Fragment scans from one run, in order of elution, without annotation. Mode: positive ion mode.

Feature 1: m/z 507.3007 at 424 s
mass <- c(133.0610, 151.0718, 161.0585, 169.0885, 179.0700, 197.0784, 236.1293, 277.1448, 393.2067, 447.2783, 504.3219, 504.3751, 505.3404, 507.2954)
i <- c(26, 47, 45, 29, 68, 100, 41, 28, 31, 37, 55, 30, 45, 35)

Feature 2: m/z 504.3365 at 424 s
mass <- c(135.1191, 147.9106, 179.0708, 180.0727, 181.1228, 197.0784, 236.1282, 275.1273, 326.8460, 392.1994, 447.2766, 501.3577, 501.3902, 502.3085)
i <- c(23, 24, 60, 33, 42, 100, 39, 33, 23, 80, 29, 39, 35, 40)

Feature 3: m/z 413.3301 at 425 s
mass <- c(56.8965, 109.1006, 125.0578, 128.8973, 135.0453, 147.1185, 153.0545, 175.1366, 211.0919, 212.2299, 215.1889, 270.0309, 329.0866, 373.7096)
i <- c(15, 14, 27, 16, 14, 18, 100, 14, 14, 14, 15, 15, 18, 15)

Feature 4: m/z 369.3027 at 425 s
mass <- c(65.9710, 125.0066, 164.0996, 171.0440, 185.1243, 201.1064, 240.8787, 245.1790, 310.0690, 311.3144, 316.2254, 317.1144, 325.0853, 338.3556)
i <- c(67, 86, 78, 67, 100, 65, 67, 65, 61, 63, 63, 61, 73, 86)

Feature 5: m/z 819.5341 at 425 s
mass <- c(125.0597, 153.0532, 158.0970, 171.0636, 309.1328, 315.9989, 361.2356, 374.8609, 421.2538, 422.2563, 423.2545, 656.0471, 685.4286, 686.4267)
i <- c(4, 19, 4, 14, 6, 5, 15, 5, 100, 31, 7, 4, 7, 6)

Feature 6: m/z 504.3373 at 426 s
mass <- c(135.0777, 151.0797, 161.0607, 163.1116, 179.0721, 197.0841, 236.1264, 249.1046, 254.1434, 332.1830, 388.2442, 444.3054, 501.3747, 502.3172)
i <- c(72, 52, 78, 53, 66, 59, 62, 48, 54, 76, 53, 100, 78, 73)

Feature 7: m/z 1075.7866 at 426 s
mass <- c(153.0576, 171.0644, 339.2436, 413.3223, 414.3279, 414.4102, 415.3277, 416.3398, 495.2657, 552.3370, 607.3774, 663.4545, 685.4421, 686.4423)
i <- c(13, 10, 5, 100, 25, 7, 5, 8, 9, 8, 5, 11, 14, 10)

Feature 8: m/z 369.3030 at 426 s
mass <- c(103.9918, 119.0468, 141.9852, 151.1549, 178.0355, 196.1086, 210.1042, 211.2077, 240.1566, 245.8840, 312.1658, 329.2054, 353.3641, 369.2990)
i <- c(10, 10, 12, 13, 14, 10, 14, 10, 11, 11, 12, 11, 14, 100)

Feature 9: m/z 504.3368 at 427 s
mass <- c(163.1107, 179.0712, 190.1208, 197.0788, 208.1311, 234.1116, 236.1307, 254.1370, 330.1577, 332.1773, 390.1874, 392.2094, 444.3104, 502.3058)
i <- c(82, 44, 91, 72, 63, 79, 82, 69, 47, 92, 51, 100, 93, 71)

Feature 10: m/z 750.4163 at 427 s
mass <- c(387.2013, 441.2928, 653.3235, 654.3126, 685.4318, 693.3511, 694.3544, 695.3495, 696.3476, 709.3796, 710.3790, 711.3779, 712.3784, 713.3946)
i <- c(9, 10, 8, 9, 14, 29, 21, 13, 11, 100, 41, 57, 36, 9)

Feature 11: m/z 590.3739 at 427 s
mass <- c(66.0535, 91.0637, 199.1160, 280.1513, 296.9700, 418.2057, 448.2198, 470.3171, 471.3257, 478.2383, 530.3453, 531.3363, 588.5297, 590.3737)
i <- c(33, 40, 35, 34, 34, 52, 39, 49, 42, 36, 60, 34, 41, 100)

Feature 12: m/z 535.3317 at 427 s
mass <- c(137.1324, 139.8894, 140.1084, 205.1971, 213.0688, 221.0768, 225.1138, 302.9575, 337.2437, 370.0637, 419.1033, 423.1948, 533.3535, 535.3292)
i <- c(27, 29, 30, 27, 54, 24, 31, 26, 28, 31, 31, 50, 45, 100)

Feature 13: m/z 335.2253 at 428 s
mass <- c(49.9088, 55.9205, 122.0249, 124.0418, 140.0373, 167.8678, 167.9740, 168.0292, 169.0346, 170.0331, 196.1084, 206.0848, 224.0950, 225.0660)
i <- c(6, 6, 15, 5, 16, 5, 5, 100, 8, 5, 6, 5, 10, 5)

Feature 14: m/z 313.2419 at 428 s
mass <- c(50.0664, 76.8815, 91.0599, 99.0222, 99.0450, 100.0485, 107.0503, 109.0238, 127.0392, 159.9791, 171.0155, 183.1025, 228.1129, 300.1649)
i <- c(4, 4, 5, 4, 100, 10, 5, 4, 72, 4, 4, 18, 4, 4)

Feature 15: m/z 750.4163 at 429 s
mass <- c(251.0905, 437.2148, 653.3076, 654.3203, 685.4354, 693.3480, 694.3542, 695.3407, 696.3529, 709.3791, 710.3856, 711.3787, 712.3830, 713.3917)
i <- c(7, 6, 9, 7, 8, 14, 17, 12, 8, 100, 69, 65, 25, 10)

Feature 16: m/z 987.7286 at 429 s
mass <- c(226.9541, 262.7870, 321.1609, 325.2744, 326.2692, 327.2798, 436.8486, 474.6734, 495.2611, 590.3661, 661.3192, 685.4366, 686.4438, 687.4484)
i <- c(20, 19, 20, 97, 41, 19, 19, 21, 25, 21, 20, 100, 32, 46)

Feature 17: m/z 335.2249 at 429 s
mass <- c(58.9597, 122.0259, 124.0371, 150.0900, 152.1132, 159.0565, 168.0287, 169.0301, 194.0458, 223.1057, 225.1299, 265.1119, 304.1852, 321.3107)
i <- c(12, 15, 22, 12, 10, 8, 100, 9, 9, 9, 8, 9, 10, 9)

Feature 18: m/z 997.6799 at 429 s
mass <- c(335.2183, 336.2217, 685.4353, 686.4377, 687.4404)
i <- c(21, 5, 100, 44, 13)

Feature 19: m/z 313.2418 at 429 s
mass <- c(83.0527, 92.0502, 96.0005, 99.0443, 100.0486, 116.0410, 127.0395, 134.9666, 158.9737, 170.0928, 183.1039, 200.0697, 253.1621, 260.0549)
i <- c(11, 12, 10, 100, 15, 9, 33, 14, 9, 9, 12, 10, 10, 10)

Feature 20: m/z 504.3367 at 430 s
mass <- c(162.1253, 163.1136, 190.1223, 216.1015, 234.1141, 236.1289, 254.1384, 332.1841, 388.2472, 392.2050, 393.1967, 442.2899, 444.3081, 445.3137)
i <- c(26, 52, 39, 25, 37, 92, 31, 37, 21, 31, 23, 21, 100, 33)

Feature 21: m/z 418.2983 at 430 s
mass <- c(97.0643, 153.0511, 195.1119, 215.0461, 251.1646, 267.9290, 279.0635, 289.0932, 306.1602, 307.1777, 309.1324, 310.1009, 362.2278, 418.2940)
i <- c(15, 26, 15, 15, 18, 18, 19, 20, 34, 27, 30, 18, 16, 100)

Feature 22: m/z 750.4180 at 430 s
mass <- c(335.0666, 471.1517, 631.4405, 653.3292, 680.2988, 685.4272, 693.3531, 694.3560, 695.3433, 696.3425, 709.3797, 710.3839, 711.3812, 712.3887)
i <- c(6, 7, 6, 9, 7, 22, 29, 14, 11, 9, 100, 57, 67, 24)

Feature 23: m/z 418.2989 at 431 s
mass <- c(153.0548, 171.0638, 188.9177, 189.0965, 262.0453, 279.0977, 280.0651, 304.1472, 305.0535, 306.1674, 307.1620, 344.6710, 352.6909, 418.2936)
i <- c(54, 33, 32, 35, 40, 34, 32, 38, 49, 47, 46, 60, 34, 100)

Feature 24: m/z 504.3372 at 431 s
mass <- c(163.1105, 163.1191, 190.1181, 234.1148, 236.1286, 253.1240, 254.1338, 305.1698, 332.1854, 392.2043, 442.2940, 444.3051, 502.3723, 504.3305)
i <- c(14, 16, 18, 13, 39, 14, 22, 14, 24, 27, 14, 36, 13, 100)

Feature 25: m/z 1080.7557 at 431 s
mass <- c(304.1444, 416.2757, 417.2796, 418.2911, 419.2968, 420.2995, 421.2534, 685.4368, 686.4399, 687.4409)
i <- c(4, 25, 10, 100, 24, 6, 17, 33, 30, 6)

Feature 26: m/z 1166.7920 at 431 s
mass <- c(236.1280, 254.1368, 388.2500, 392.2045, 444.3128, 445.2945, 445.3221, 502.3114, 503.3193, 504.3271, 505.3316, 506.3345, 685.4447, 686.4213)
i <- c(7, 4, 4, 9, 7, 3, 4, 13, 10, 100, 35, 6, 4, 5)

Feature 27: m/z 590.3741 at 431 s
mass <- c(216.1418, 218.1480, 233.1352, 234.1477, 251.1267, 280.1587, 359.1898, 418.2166, 468.3118, 482.2746, 530.3438, 588.3649, 588.4332, 590.3657)
i <- c(23, 36, 23, 27, 23, 40, 27, 39, 38, 36, 69, 42, 24, 100)

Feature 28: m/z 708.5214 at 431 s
mass <- c(327.0822, 383.1383, 384.1345, 439.1976, 440.2016, 495.2627, 496.2698, 551.3314, 552.3284, 587.3522, 607.3886, 608.3998, 663.4518, 705.4840)
i <- c(24, 41, 24, 54, 24, 96, 49, 100, 37, 24, 86, 60, 27, 27)

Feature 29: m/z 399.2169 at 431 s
mass <- c(101.8816, 119.0875, 135.0428, 136.1142, 147.1230, 150.0928, 153.0573, 164.1112, 222.0141, 262.0397, 264.0565, 279.0834, 313.2737, 353.6997)
i <- c(40, 39, 38, 35, 38, 100, 42, 39, 47, 61, 43, 55, 41, 39)

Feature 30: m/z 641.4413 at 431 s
mass <- c(163.0701, 184.1715, 205.1373, 207.0674, 217.0969, 224.0788, 322.1282, 343.1983, 357.0815, 447.3522, 505.3243, 584.9478, 639.4175, 641.4319)
i <- c(10, 9, 9, 10, 9, 9, 9, 9, 10, 9, 9, 11, 15, 100)

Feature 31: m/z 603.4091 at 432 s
mass <- c(145.0754, 177.1311, 187.0784, 188.1088, 194.0929, 223.1417, 279.1977, 321.2111, 353.2162, 431.2642, 491.2703, 521.4070, 543.3798, 601.4482)
i <- c(60, 51, 52, 55, 47, 47, 80, 54, 48, 61, 73, 91, 100, 57)

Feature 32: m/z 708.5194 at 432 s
mass <- c(327.0742, 383.1395, 439.2045, 440.2021, 441.2049, 495.2638, 496.2762, 497.2726, 551.3203, 552.3286, 607.3929, 608.3915, 663.4343, 687.4827)
i <- c(10, 30, 73, 11, 18, 100, 44, 14, 43, 28, 18, 12, 16, 9)

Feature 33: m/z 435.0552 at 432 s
mass <- c(278.9009, 279.0089, 280.9006, 316.9853, 336.9495, 338.9532, 350.9565, 354.9233, 379.0017, 381.0006, 381.9948, 382.9977, 433.0481, 435.0508)
i <- c(51, 20, 53, 19, 34, 20, 35, 18, 100, 56, 21, 66, 22, 31)

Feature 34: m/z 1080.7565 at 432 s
mass <- c(304.1479, 414.2821, 416.2766, 417.2786, 417.3640, 418.2916, 419.2941, 419.3446, 421.2540, 422.2638, 423.2669, 685.4232, 686.4365, 687.4407)
i <- c(14, 19, 51, 29, 12, 100, 35, 14, 23, 18, 14, 46, 51, 19)

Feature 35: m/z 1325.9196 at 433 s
mass <- c(439.2019, 440.2062, 495.2653, 496.2684, 551.3262, 552.3306, 607.3864, 608.3909, 609.3735, 663.4493, 664.4541, 665.4527, 666.4586, 685.4242)
i <- c(21, 12, 100, 36, 86, 60, 83, 32, 9, 95, 33, 23, 8, 9)

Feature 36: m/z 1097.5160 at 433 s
mass <- c(167.0709, 379.0128, 431.3445, 432.3520, 433.0523, 433.3897, 434.0544, 435.0495, 435.2726, 436.0519, 436.2790, 437.0435, 438.0547, 685.4302)
i <- c(7, 7, 12, 15, 50, 8, 28, 100, 41, 22, 24, 37, 13, 7)

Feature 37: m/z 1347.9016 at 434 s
mass <- c(685.4352, 686.4376, 687.4413)
i <- c(100, 45, 10)

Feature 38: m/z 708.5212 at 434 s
mass <- c(383.1414, 439.2033, 440.2029, 495.2674, 496.2659, 497.2771, 551.3262, 552.3268, 553.3180, 607.3857, 608.3881, 609.4114, 647.3739, 663.4539)
i <- c(59, 100, 31, 89, 35, 47, 83, 39, 27, 80, 59, 25, 23, 37)

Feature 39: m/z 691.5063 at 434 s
mass <- c(124.0848, 195.1089, 370.0404, 435.2903, 495.2693, 517.3220, 551.3397, 605.4029, 607.4302, 629.4149, 644.7383, 649.4011, 688.4439, 689.4277)
i <- c(15, 21, 15, 18, 20, 17, 22, 16, 17, 24, 17, 19, 100, 27)

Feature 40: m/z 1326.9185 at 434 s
mass <- c(439.2033, 495.2643, 495.3384, 496.2657, 551.3262, 552.3326, 553.3297, 607.3861, 608.3951, 609.4000, 663.4528, 664.4556, 665.4542, 685.4291)
i <- c(19, 100, 9, 31, 71, 26, 10, 65, 36, 14, 76, 50, 15, 9)

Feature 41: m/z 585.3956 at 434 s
mass <- c(135.0358, 139.0079, 146.0622, 195.0394, 239.7925, 278.1381, 312.2984, 317.1894, 318.1927, 354.2422, 421.2542, 422.2358, 525.3760, 585.3954)
i <- c(19, 19, 19, 22, 21, 26, 21, 31, 35, 24, 100, 19, 28, 23)

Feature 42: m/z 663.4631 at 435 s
mass <- c(251.0454, 307.1102, 327.0792, 383.1420, 384.1442, 439.2032, 440.2065, 495.2656, 496.2685, 497.2688, 551.3294, 552.3310, 607.3911, 608.3976)
i <- c(9, 8, 49, 77, 21, 100, 28, 88, 32, 7, 29, 13, 9, 6)

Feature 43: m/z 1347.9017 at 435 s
mass <- c(685.4362, 686.4388, 687.4421)
i <- c(100, 44, 14)

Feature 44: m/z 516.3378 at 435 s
mass <- c(174.1297, 175.1130, 202.1216, 220.1286, 231.1199, 248.1288, 249.1284, 266.1380, 303.1601, 344.1849, 404.2070, 456.3062, 457.3070, 516.3312)
i <- c(22, 26, 39, 32, 21, 93, 26, 47, 21, 49, 35, 62, 41, 100)

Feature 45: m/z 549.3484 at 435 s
mass <- c(131.0804, 179.0744, 190.1243, 217.1226, 225.0773, 276.1634, 377.1973, 392.2354, 419.1979, 437.2167, 489.3187, 490.3121, 546.3854, 547.3773)
i <- c(27, 29, 35, 34, 52, 49, 100, 31, 28, 58, 61, 38, 26, 27)

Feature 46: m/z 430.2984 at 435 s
mass <- c(132.0735, 132.9992, 135.1193, 162.0526, 179.9875, 184.1689, 207.2150, 268.1767, 307.7956, 318.1683, 346.0841, 346.9140, 352.6800, 427.3430)
i <- c(24, 23, 27, 29, 21, 22, 25, 23, 20, 100, 20, 24, 21, 49)

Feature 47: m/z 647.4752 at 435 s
mass <- c(105.0764, 138.9635, 141.8241, 147.1168, 165.0893, 291.1124, 318.1754, 369.1571, 435.4106, 534.2876, 535.3342, 561.3751, 627.4667, 645.4924)
i <- c(62, 75, 61, 68, 62, 100, 79, 67, 68, 60, 85, 58, 54, 74)

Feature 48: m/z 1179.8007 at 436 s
mass <- c(248.1262, 266.1412, 456.3109, 516.3297, 517.3351, 518.3476, 519.3098, 520.3096)
i <- c(8, 5, 5, 100, 37, 6, 18, 7)

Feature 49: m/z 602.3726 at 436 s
mass <- c(145.0971, 228.1386, 246.1484, 247.1337, 256.1336, 274.1475, 292.1545, 293.1575, 366.2233, 370.1944, 430.2132, 482.3240, 490.2384, 543.3533)
i <- c(47, 45, 73, 100, 42, 74, 69, 40, 45, 51, 42, 63, 41, 41)

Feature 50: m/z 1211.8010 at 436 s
mass <- c(225.0770, 276.1640, 377.1894, 378.2268, 434.2902, 437.2133, 485.2859, 489.3147, 546.3685, 549.3400, 550.3488, 551.3555, 552.4299, 685.4313)
i <- c(7, 10, 8, 6, 6, 18, 14, 8, 21, 100, 37, 19, 6, 7)

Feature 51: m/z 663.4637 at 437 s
mass <- c(251.0469, 327.0771, 328.0826, 383.1407, 384.1413, 439.2031, 440.2060, 495.2659, 496.2668, 497.2704, 551.3291, 552.3322, 607.3936, 608.3897)
i <- c(8, 25, 11, 51, 13, 77, 22, 100, 36, 8, 57, 25, 14, 9)

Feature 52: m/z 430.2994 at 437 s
mass <- c(121.0640, 123.0793, 143.0854, 149.0725, 150.0892, 153.0893, 159.0941, 169.9501, 177.0914, 266.8550, 318.1659, 319.1690, 374.2282, 427.3459)
i <- c(12, 11, 12, 15, 12, 12, 11, 13, 12, 11, 100, 27, 16, 29)

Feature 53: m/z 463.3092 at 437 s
mass <- c(98.9559, 133.0703, 161.0634, 189.0491, 215.0694, 221.0384, 234.2011, 239.0613, 259.0962, 333.1613, 335.1929, 337.1489, 351.1812, 426.2273)
i <- c(46, 100, 43, 50, 50, 47, 46, 46, 48, 60, 47, 43, 73, 48)

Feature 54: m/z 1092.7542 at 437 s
mass <- c(318.1638, 430.2931, 431.2959, 432.2981, 435.2708, 685.4335, 686.4334)
i <- c(7, 100, 24, 4, 4, 25, 11)

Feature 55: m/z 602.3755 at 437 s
mass <- c(150.1306, 201.1233, 228.1398, 246.1502, 256.1342, 274.1428, 292.1519, 370.1977, 430.2156, 482.3228, 486.2927, 490.2427, 542.3425, 543.3420)
i <- c(19, 26, 81, 42, 26, 96, 91, 43, 35, 23, 20, 35, 100, 20)

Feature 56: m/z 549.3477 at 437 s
mass <- c(161.0603, 190.1215, 197.0851, 207.0657, 225.0763, 226.0814, 258.1495, 276.1612, 325.0850, 377.1931, 378.1963, 437.2146, 489.3199, 490.3198)
i <- c(27, 22, 23, 28, 35, 20, 31, 40, 23, 100, 21, 46, 88, 58)

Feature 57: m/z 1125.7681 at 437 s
mass <- c(222.1198, 351.1770, 462.2977, 463.3031, 464.3036, 465.3033, 467.3864, 516.3293, 549.3420, 602.3749, 603.3771, 685.4371, 686.4403, 687.4375)
i <- c(3, 6, 7, 100, 32, 5, 3, 4, 4, 4, 3, 32, 13, 8)

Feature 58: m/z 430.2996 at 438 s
mass <- c(97.0780, 107.0914, 119.0509, 147.1178, 149.0636, 269.0269, 301.1554, 311.0057, 318.1663, 319.1688, 342.0341, 374.2353, 427.4855, 428.3444)
i <- c(17, 15, 25, 14, 17, 16, 14, 16, 100, 41, 14, 21, 14, 19)

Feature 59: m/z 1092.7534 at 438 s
mass <- c(318.1684, 430.2924, 431.2950, 432.2993, 435.2697, 602.3623, 685.4327, 686.4370)
i <- c(6, 100, 33, 4, 10, 4, 25, 11)

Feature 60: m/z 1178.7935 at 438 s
mass <- c(248.1265, 266.1393, 456.3082, 516.3294, 517.3324, 518.3363)
i <- c(6, 3, 6, 100, 32, 11)

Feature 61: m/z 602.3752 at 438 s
mass <- c(201.1233, 228.1392, 246.1477, 274.1467, 292.1542, 293.1566, 366.2272, 368.2244, 370.1927, 426.2520, 430.2229, 542.3441, 543.3515, 602.3677)
i <- c(26, 49, 43, 29, 96, 17, 19, 17, 18, 19, 33, 58, 31, 100)

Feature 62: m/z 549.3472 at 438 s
mass <- c(133.0617, 207.0661, 217.1247, 225.0743, 235.1364, 258.1501, 276.1634, 377.1968, 378.2018, 378.2303, 437.2129, 489.3155, 490.3215, 491.3350)
i <- c(35, 29, 49, 51, 48, 42, 38, 100, 49, 27, 58, 85, 45, 35)

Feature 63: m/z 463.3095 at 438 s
mass <- c(162.1311, 179.0670, 213.0950, 243.1267, 251.0889, 266.1207, 301.1623, 301.3730, 333.1735, 334.1733, 351.1748, 352.1829, 415.1685, 439.2521)
i <- c(33, 33, 39, 32, 48, 31, 30, 35, 46, 30, 100, 53, 30, 30)

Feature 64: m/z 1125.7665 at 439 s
mass <- c(351.1803, 462.2943, 462.3622, 463.3032, 464.3037, 465.3158, 466.3065, 685.4308, 686.4337, 687.4437)
i <- c(6, 6, 4, 100, 20, 4, 3, 30, 10, 4)

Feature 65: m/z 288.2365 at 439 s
mass <- c(103.0077, 136.1135, 174.1295, 216.1352, 230.1493, 231.1629, 245.1774, 246.1869, 254.2653, 258.1836, 272.2003, 273.2049, 274.2089, 288.2327)
i <- c(14, 11, 11, 11, 12, 15, 13, 17, 12, 27, 74, 35, 15, 100)

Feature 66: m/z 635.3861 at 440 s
mass <- c(205.0867, 223.0942, 233.0806, 251.0903, 269.0977, 403.2130, 460.2713, 463.2269, 523.2573, 575.3564, 576.3590, 632.4097, 633.4211, 635.3794)
i <- c(31, 30, 29, 56, 29, 47, 31, 100, 31, 76, 44, 39, 57, 95)

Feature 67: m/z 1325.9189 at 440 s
mass <- c(439.2054, 440.2073, 495.2668, 496.2710, 497.2751, 551.3275, 552.3284, 553.3354, 607.3906, 608.3906, 609.3950, 663.4539, 664.4572, 665.4641)
i <- c(12, 7, 71, 29, 10, 100, 29, 8, 83, 37, 11, 88, 62, 17)

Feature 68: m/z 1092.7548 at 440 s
mass <- c(427.3232, 428.3478, 428.4230, 429.3345, 430.2951, 431.2992, 431.3481, 432.3085, 432.3464, 433.3528, 463.2399, 685.4373, 686.4453, 687.4431)
i <- c(32, 28, 25, 68, 100, 65, 78, 25, 67, 58, 23, 53, 85, 31)

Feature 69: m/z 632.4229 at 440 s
mass <- c(159.0793, 161.0981, 205.0864, 251.0934, 269.1059, 291.0916, 403.2140, 463.2290, 518.2816, 520.2915, 572.3906, 573.3932, 575.3547, 630.4093)
i <- c(48, 33, 35, 100, 33, 31, 55, 83, 46, 33, 48, 68, 97, 46)

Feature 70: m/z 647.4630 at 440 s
mass <- c(58.9079, 147.1174, 235.0527, 291.1092, 329.1664, 347.1788, 376.2362, 385.2438, 441.2988, 442.3023, 535.3170, 565.2801, 645.4811, 647.4550)
i <- c(8, 11, 15, 18, 10, 27, 12, 10, 11, 10, 12, 12, 12, 100)

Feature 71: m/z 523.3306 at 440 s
mass <- c(121.0708, 127.0806, 134.0850, 151.1136, 163.1177, 184.9967, 190.9094, 218.1128, 225.0810, 238.1503, 285.0438, 391.2620, 521.2949, 521.3348)
i <- c(38, 36, 35, 37, 51, 33, 49, 34, 100, 35, 35, 41, 46, 58)

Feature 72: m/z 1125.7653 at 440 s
mass <- c(461.3552, 462.3645, 463.3057, 463.3571, 464.2991, 464.4032, 465.1534, 465.3241, 465.3305, 551.3301, 592.3274, 685.4371, 686.4356, 686.5439)
i <- c(26, 30, 82, 59, 39, 23, 23, 26, 35, 26, 23, 100, 41, 26)

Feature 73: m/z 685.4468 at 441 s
mass <- c(629.4179)
i <- c(100)

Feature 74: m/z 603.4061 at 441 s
mass <- c(223.1380, 224.1414, 247.1371, 274.1403, 280.2101, 301.1915, 304.1834, 361.2076, 363.1987, 409.2677, 491.2690, 521.4016, 543.3738, 544.3686)
i <- c(66, 27, 30, 44, 20, 25, 26, 43, 21, 23, 27, 27, 100, 24)

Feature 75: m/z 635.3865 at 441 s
mass <- c(62.0166, 183.0820, 229.0819, 403.2127, 463.2242, 464.2404, 465.2718, 489.3203, 554.3939, 573.3903, 575.3469, 576.3572, 632.4175, 635.3786)
i <- c(32, 35, 36, 32, 59, 33, 33, 32, 33, 36, 59, 100, 93, 64)

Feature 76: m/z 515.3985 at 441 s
mass <- c(99.1143, 147.1179, 152.1059, 162.9049, 184.0042, 204.1096, 250.0587, 260.7872, 275.2365, 295.6990, 328.1538, 429.2032, 513.3754, 515.3954)
i <- c(14, 12, 13, 13, 12, 17, 14, 16, 13, 14, 13, 12, 16, 100)

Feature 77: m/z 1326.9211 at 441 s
mass <- c(439.2047, 440.2149, 495.2668, 496.2683, 539.3074, 551.3274, 552.3307, 607.3869, 608.3967, 663.4528, 664.3862, 664.4616, 665.4753, 666.4462)
i <- c(16, 10, 61, 33, 9, 70, 26, 96, 25, 100, 9, 43, 11, 9)

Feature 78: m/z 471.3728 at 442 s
mass <- c(95.0590, 113.9409, 158.9486, 174.0274, 245.1232, 250.0639, 288.0823, 306.1231, 307.1330, 319.1631, 360.4027, 362.1876, 418.2399, 435.4562)
i <- c(12, 11, 13, 16, 10, 68, 11, 100, 23, 11, 11, 50, 13, 10)

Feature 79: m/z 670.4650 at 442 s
mass <- c(143.0116, 158.1066, 214.1248, 215.1302, 233.0890, 256.1529, 262.1016, 270.1881, 332.1842, 338.3376, 361.2246, 445.3466, 548.4000, 574.3820)
i <- c(37, 38, 38, 52, 39, 50, 38, 43, 100, 45, 40, 54, 37, 43)

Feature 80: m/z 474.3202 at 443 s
mass <- c(91.0559, 178.8460, 209.0263, 230.0856, 250.0600, 251.0633, 306.1254, 307.1317, 322.8776, 360.8442, 362.1868, 363.1872, 471.3603, 472.3669)
i <- c(23, 25, 24, 33, 100, 49, 90, 41, 26, 20, 87, 77, 88, 53)

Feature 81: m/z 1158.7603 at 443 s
mass <- c(475.3101, 493.3755, 496.2938, 497.1558, 497.2972, 498.3073, 499.3391, 501.2979, 551.3168, 633.4171, 685.4355, 686.4402, 687.4401, 824.6234)
i <- c(6, 5, 100, 5, 28, 8, 7, 11, 5, 5, 75, 45, 20, 5)

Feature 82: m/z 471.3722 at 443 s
mass <- c(107.0871, 114.1043, 129.9886, 166.0749, 173.0095, 174.0299, 217.1199, 250.0602, 288.1729, 296.1812, 306.1244, 362.1875, 363.1958, 411.3040)
i <- c(22, 33, 22, 37, 35, 28, 33, 100, 25, 25, 72, 67, 44, 25)

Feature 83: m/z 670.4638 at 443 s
mass <- c(213.1236, 219.0480, 219.1806, 225.0298, 256.2108, 267.1504, 281.1385, 300.1954, 305.2233, 332.1801, 358.1988, 457.2263, 505.3726, 547.4066)
i <- c(60, 55, 54, 55, 100, 53, 54, 54, 69, 61, 55, 55, 54, 58)

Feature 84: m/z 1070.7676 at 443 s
mass <- c(178.1245, 206.1534, 221.1761, 222.1756, 236.1562, 250.1773, 266.1707, 405.3144, 406.3238, 407.2766, 413.3217, 685.4319, 686.4385, 687.4453)
i <- c(7, 13, 15, 11, 8, 26, 12, 7, 8, 8, 7, 100, 77, 16)

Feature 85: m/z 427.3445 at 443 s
mass <- c(107.0830, 159.1190, 175.9143, 254.8713, 271.1109, 291.2149, 340.9706, 365.4334, 399.1764, 407.3336, 424.8920, 425.2941, 425.3968, 427.3383)
i <- c(10, 14, 13, 11, 14, 10, 12, 11, 13, 13, 13, 10, 10, 100)

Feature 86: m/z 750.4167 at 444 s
mass <- c(447.1459, 653.3132, 654.3262, 685.4379, 686.4301, 693.3483, 694.3519, 695.3479, 696.3490, 709.3814, 710.3842, 711.3776, 712.3823, 713.3784)
i <- c(5, 9, 7, 13, 6, 34, 16, 15, 9, 100, 55, 47, 28, 7)

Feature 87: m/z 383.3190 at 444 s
mass <- c(48.0286, 109.1027, 126.0993, 132.9875, 143.0924, 185.0962, 187.0074, 194.1093, 195.9688, 203.1720, 223.7569, 280.1581, 313.2276, 338.2639)
i <- c(95, 67, 100, 92, 95, 92, 65, 78, 75, 85, 70, 75, 70, 73)

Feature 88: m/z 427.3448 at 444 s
mass <- c(105.0722, 108.0864, 121.0879, 135.1144, 151.1474, 209.0783, 250.8900, 264.8005, 286.1933, 316.1616, 340.3390, 366.4083, 380.3566, 396.3663)
i <- c(88, 100, 85, 83, 83, 79, 96, 88, 98, 81, 81, 98, 92, 85)

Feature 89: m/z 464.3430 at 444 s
mass <- c(139.8916, 149.0950, 163.1104, 173.0954, 190.1225, 191.1005, 192.1345, 209.1197, 232.1305, 236.1568, 244.2014, 250.1401, 306.2036, 352.2062)
i <- c(33, 100, 32, 47, 66, 67, 29, 27, 37, 48, 34, 69, 38, 40)

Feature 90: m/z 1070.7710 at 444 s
mass <- c(164.1034, 221.1686, 248.1610, 250.1764, 405.3373, 407.3452, 409.2925, 411.3039, 413.3204, 500.6725, 545.3972, 563.3965, 685.4266, 686.4307)
i <- c(18, 19, 27, 63, 26, 29, 18, 24, 26, 21, 20, 18, 100, 89)

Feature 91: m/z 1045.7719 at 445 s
mass <- c(382.3621, 383.2233, 383.3115, 384.3154, 385.3163, 386.2991, 389.3111, 495.2698, 551.3237, 607.3896, 663.4487, 664.4396, 685.4350, 686.4346)
i <- c(5, 12, 100, 38, 6, 8, 6, 9, 5, 5, 10, 7, 38, 9)

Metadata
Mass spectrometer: maXis
Sample: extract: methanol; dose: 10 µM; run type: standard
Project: NIH Pharmacologically Active Library
